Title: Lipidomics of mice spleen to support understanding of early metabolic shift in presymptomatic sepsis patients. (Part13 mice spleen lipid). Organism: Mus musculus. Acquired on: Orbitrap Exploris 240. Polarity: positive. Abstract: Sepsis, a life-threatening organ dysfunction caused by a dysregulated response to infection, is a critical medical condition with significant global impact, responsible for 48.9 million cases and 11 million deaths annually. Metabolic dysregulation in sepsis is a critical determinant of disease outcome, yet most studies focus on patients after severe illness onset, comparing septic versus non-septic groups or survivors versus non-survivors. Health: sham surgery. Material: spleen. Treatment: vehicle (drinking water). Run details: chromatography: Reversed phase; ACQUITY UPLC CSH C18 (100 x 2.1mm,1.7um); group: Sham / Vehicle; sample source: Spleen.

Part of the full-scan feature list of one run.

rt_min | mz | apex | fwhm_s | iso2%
0.55 | 243.183 | 2.7e7 | 3 | -
0.55 | 485.359 | 1.8e7 | 3 | -
0.55 | 384.772 | 1.8e7 | 3 | -
0.55 | 221.170 | 2.9e6 | 3 | -
0.56 | 302.196 | 3.3e6 | 3 | -
0.57 | 202.180 | 3.4e7 | 3 | -
0.57 | 344.228 | 2.5e7 | 3 | -
0.57 | 327.201 | 1.7e7 | 3 | -
0.57 | 388.254 | 1.7e7 | 3 | -
0.57 | 321.131 | 1.5e7 | 3 | -
0.57 | 365.157 | 1.2e7 | 3 | -
0.57 | 432.280 | 8.3e6 | 3 | -
0.57 | 305.157 | 6.5e6 | 3 | -
0.57 | 476.307 | 5.1e6 | 3 | -
0.57 | 409.183 | 5.0e6 | 2 | -
0.57 | 371.228 | 3.5e6 | 5 | -
0.57 | 520.333 | 3.5e6 | 3 | -
0.58 | 316.212 | 6.8e7 | 3 | -
0.58 | 283.175 | 3.5e7 | 3 | -
0.58 | 239.149 | 1.9e7 | 3 | -
0.58 | 300.201 | 1.5e7 | 3 | -
0.58 | 277.105 | 9.9e6 | 3 | -
0.58 | 300.217 | 9.8e6 | 3 | -
0.58 | 261.131 | 5.4e6 | 3 | -
0.58 | 272.186 | 4.5e6 | 3 | -
0.58 | 526.361 | 4.5e6 | 5 | -
0.58 | 230.175 | 4.2e6 | 3 | -
0.59 | 599.390 | 2.0e7 | 3 | -
0.59 | 513.353 | 4.3e6 | 2 | -
0.59 | 309.127 | 4.1e6 | 3 | -
0.60 | 221.111 | 4.2e8 | 3 | 4
0.60 | 441.788 | 6.5e6 | 3 | -
0.60 | 203.086 | 6.1e6 | 5 | -
0.60 | 348.210 | 4.5e6 | 3 | -
0.60 | 882.569 | 3.3e6 | 2 | -
0.61 | 238.099 | 1.3e9 | 5 | 33
0.61 | 207.057 | 6.1e7 | 5 | 36
0.61 | 220.089 | 4.2e7 | 4 | 27
0.61 | 202.078 | 2.1e7 | 6 | -
0.61 | 239.097 | 5.6e6 | 4 | -
0.63 | 430.243 | 2.5e7 | 4 | -
0.63 | 583.377 | 5.6e6 | 2 | -
0.64 | 292.263 | 2.7e6 | 5 | -
0.66 | 219.174 | 3.2e6 | 5 | -
0.67 | 713.422 | 8.4e6 | 6 | 11
0.67 | 221.074 | 4.7e6 | 5 | -
0.68 | 344.207 | 3.1e6 | 5 | -
0.71 | 205.079 | 1.4e8 | 3 | 5
0.71 | 471.073 | 1.5e7 | 3 | 52
0.72 | 393.286 | 6.0e6 | 3 | -
0.72 | 267.001 | 5.9e6 | 5 | -
0.72 | 268.999 | 3.4e6 | 5 | -
0.73 | 453.167 | 2.3e7 | 5 | 6
0.73 | 449.349 | 1.5e7 | 4 | -
0.73 | 219.095 | 4.8e6 | 4 | -
0.73 | 376.259 | 4.6e6 | 3 | -
0.73 | 619.283 | 4.4e6 | 3 | -
0.73 | 297.106 | 4.1e6 | 3 | -
0.74 | 415.211 | 7.5e8 | 4 | 4
0.74 | 488.301 | 3.6e8 | 4 | 6
0.74 | 432.238 | 2.3e8 | 3 | 4
0.74 | 460.269 | 1.5e8 | 5 | 5
0.74 | 474.285 | 4.7e7 | 5 | 6
0.74 | 846.442 | 3.3e7 | 3 | 20
0.74 | 281.138 | 2.1e7 | 3 | -
0.74 | 652.304 | 1.5e7 | 4 | 32
0.74 | 458.254 | 1.3e7 | 4 | -
0.74 | 295.118 | 1.1e7 | 4 | -
0.74 | 397.201 | 1.1e7 | 3 | -
0.74 | 299.121 | 1.0e7 | 3 | -
0.74 | 437.193 | 1.0e7 | 6 | -
0.74 | 867.372 | 5.6e6 | 3 | 29
0.74 | 516.332 | 4.5e6 | 3 | -
0.74 | 851.396 | 3.0e6 | 3 | -
0.75 | 202.078 | 2.0e7 | 4 | -
0.75 | 502.316 | 6.0e6 | 4 | -
0.75 | 203.086 | 3.1e6 | 5 | -
0.75 | 446.253 | 3.1e6 | 6 | -
0.76 | 736.354 | 3.6e6 | 5 | -
0.76 | 664.323 | 2.9e6 | 2 | -
0.76 | 737.356 | 2.8e6 | 3 | -
0.77 | 250.119 | 2.2e7 | 3 | -
0.85 | 288.253 | 4.1e6 | 3 | -
0.86 | 245.111 | 1.3e7 | 3 | 4
0.87 | 470.290 | 3.7e6 | 3 | -
0.88 | 223.064 | 4.2e6 | 4 | -
0.89 | 266.150 | 4.5e6 | 3 | -
0.89 | 506.267 | 3.9e6 | 4 | 34
0.89 | 210.087 | 3.6e6 | 3 | -
0.89 | 433.178 | 3.2e6 | 3 | 32
0.93 | 572.437 | 2.8e6 | 5 | 7
0.94 | 288.253 | 6.5e6 | 3 | 2
0.94 | 528.411 | 2.8e6 | 5 | 6
0.96 | 484.384 | 2.8e6 | 5 | 5
0.99 | 568.340 | 7.1e6 | 5 | 7
1.01 | 674.505 | 2.7e6 | 5 | 10
1.03 | 630.479 | 2.9e6 | 5 | 9
1.04 | 526.293 | 4.5e6 | 4 | 6
1.04 | 746.526 | 3.2e6 | 4 | 12
1.05 | 544.340 | 3.8e7 | 4 | 6
1.05 | 702.500 | 4.1e6 | 4 | 10
1.05 | 586.453 | 3.7e6 | 5 | 7
1.07 | 658.474 | 5.9e6 | 3 | 9
1.07 | 224.062 | 4.4e6 | 4 | 8
1.07 | 542.426 | 3.6e6 | 5 | 5
1.07 | 301.058 | 2.8e6 | 3 | -
1.08 | 297.082 | 4.7e7 | 4 | -
1.08 | 223.064 | 3.2e7 | 4 | -
1.08 | 520.340 | 3.0e7 | 4 | 5
1.08 | 389.112 | 2.4e7 | 4 | 18
1.08 | 299.062 | 2.0e7 | 4 | -
1.08 | 371.101 | 1.4e7 | 3 | 17
1.08 | 298.082 | 9.5e6 | 4 | -
1.08 | 434.170 | 9.1e6 | 4 | 22
1.08 | 411.094 | 7.0e6 | 4 | 16
1.08 | 427.068 | 6.3e6 | 4 | 25
1.08 | 299.078 | 6.1e6 | 4 | 3
1.08 | 614.448 | 6.0e6 | 4 | 6
1.08 | 281.051 | 5.7e6 | 4 | -
1.08 | 225.043 | 5.1e6 | 4 | -
1.08 | 300.061 | 4.2e6 | 4 | -
1.08 | 498.400 | 4.1e6 | 4 | 5
1.08 | 355.070 | 3.3e6 | 3 | 13
1.08 | 554.288 | 3.3e6 | 3 | 5
1.08 | 225.060 | 3.1e6 | 4 | -
1.08 | 202.078 | 2.8e6 | 5 | -
1.09 | 502.293 | 6.8e6 | 3 | 5
1.10 | 570.421 | 5.8e6 | 3 | 7
1.11 | 454.374 | 3.1e6 | 5 | 5
1.12 | 526.395 | 4.7e6 | 3 | 5
1.12 | 424.342 | 3.6e6 | 4 | -
1.13 | 530.288 | 4.7e6 | 4 | 5
1.17 | 400.415 | 1.1e7 | 3 | 4
1.18 | 406.120 | 7.1e6 | 3 | 30
1.22 | 356.389 | 9.4e7 | 3 | 3
1.23 | 282.279 | 3.3e6 | 3 | 2
1.30 | 330.337 | 6.6e6 | 4 | 2
1.32 | 400.342 | 2.5e7 | 5 | 4
1.35 | 496.340 | 5.9e7 | 4 | 5
1.40 | 426.358 | 1.5e7 | 5 | 5
1.41 | 529.399 | 1.9e7 | 4 | 5
1.42 | 463.130 | 2.0e8 | 4 | 26
1.42 | 371.101 | 1.0e8 | 4 | 18
1.42 | 297.082 | 8.9e7 | 4 | -
1.42 | 223.064 | 7.4e7 | 4 | -
1.42 | 445.120 | 7.2e7 | 4 | 25
1.42 | 480.157 | 4.0e7 | 4 | 27
1.42 | 299.062 | 3.6e7 | 4 | -
1.42 | 298.082 | 1.8e7 | 4 | -
1.42 | 485.112 | 1.6e7 | 5 | 28
1.42 | 355.070 | 1.4e7 | 4 | 19
1.42 | 281.051 | 1.0e7 | 4 | -
1.42 | 224.062 | 9.4e6 | 4 | 6
1.42 | 522.355 | 8.4e6 | 5 | -
1.42 | 225.060 | 8.2e6 | 4 | -
1.42 | 522.204 | 8.0e6 | 4 | 22
1.42 | 467.125 | 5.6e6 | 4 | -
1.42 | 429.089 | 5.0e6 | 3 | 20
1.42 | 227.022 | 3.3e6 | 3 | -
1.43 | 508.188 | 4.8e7 | 5 | 28
1.43 | 501.086 | 1.3e7 | 5 | 38
1.43 | 299.078 | 1.1e7 | 4 | 4
1.43 | 225.043 | 9.4e6 | 4 | -
1.43 | 300.061 | 7.8e6 | 4 | -
1.43 | 301.058 | 4.9e6 | 4 | -
1.43 | 548.301 | 2.8e6 | 4 | -
1.44 | 604.363 | 1.3e7 | 4 | 12
1.44 | 202.078 | 6.9e6 | 5 | -
1.44 | 531.274 | 6.3e6 | 4 | 10
1.49 | 452.374 | 2.9e6 | 4 | 5
1.83 | 358.368 | 1.6e7 | 4 | 3
1.87 | 428.373 | 1.1e7 | 5 | 4
1.91 | 408.293 | 2.8e6 | 4 | 3
1.92 | 524.371 | 2.7e7 | 5 | 5
1.95 | 454.389 | 3.7e6 | 5 | 5
1.99 | 298.347 | 4.6e6 | 4 | -
1.99 | 568.192 | 3.2e6 | 6 | -
2.00 | 371.101 | 4.8e8 | 4 | 19
2.00 | 537.149 | 1.3e8 | 5 | 33
2.00 | 582.207 | 5.8e7 | 6 | 35
2.00 | 355.070 | 3.8e7 | 5 | 20
2.00 | 575.105 | 1.7e7 | 5 | 34
2.00 | 559.131 | 1.2e7 | 5 | 41
2.00 | 445.120 | 8.1e6 | 4 | 21
2.00 | 375.094 | 6.8e6 | 4 | -
2.00 | 297.082 | 6.7e6 | 5 | 19
2.00 | 227.022 | 3.4e6 | 5 | -
2.00 | 225.061 | 3.1e6 | 3 | -
2.01 | 554.176 | 5.3e8 | 5 | 34
2.01 | 519.139 | 5.1e7 | 4 | 32
2.01 | 223.064 | 2.3e7 | 4 | -
2.01 | 202.078 | 1.9e7 | 4 | -
2.01 | 596.223 | 1.5e7 | 5 | 32
2.01 | 225.043 | 6.3e6 | 4 | -
2.01 | 482.324 | 6.3e6 | 5 | -
2.01 | 299.062 | 6.2e6 | 4 | 21
2.01 | 315.093 | 5.8e6 | 4 | 16
2.01 | 224.063 | 3.9e6 | 4 | -
2.01 | 281.052 | 2.9e6 | 5 | -
2.03 | 203.086 | 2.9e6 | 5 | -
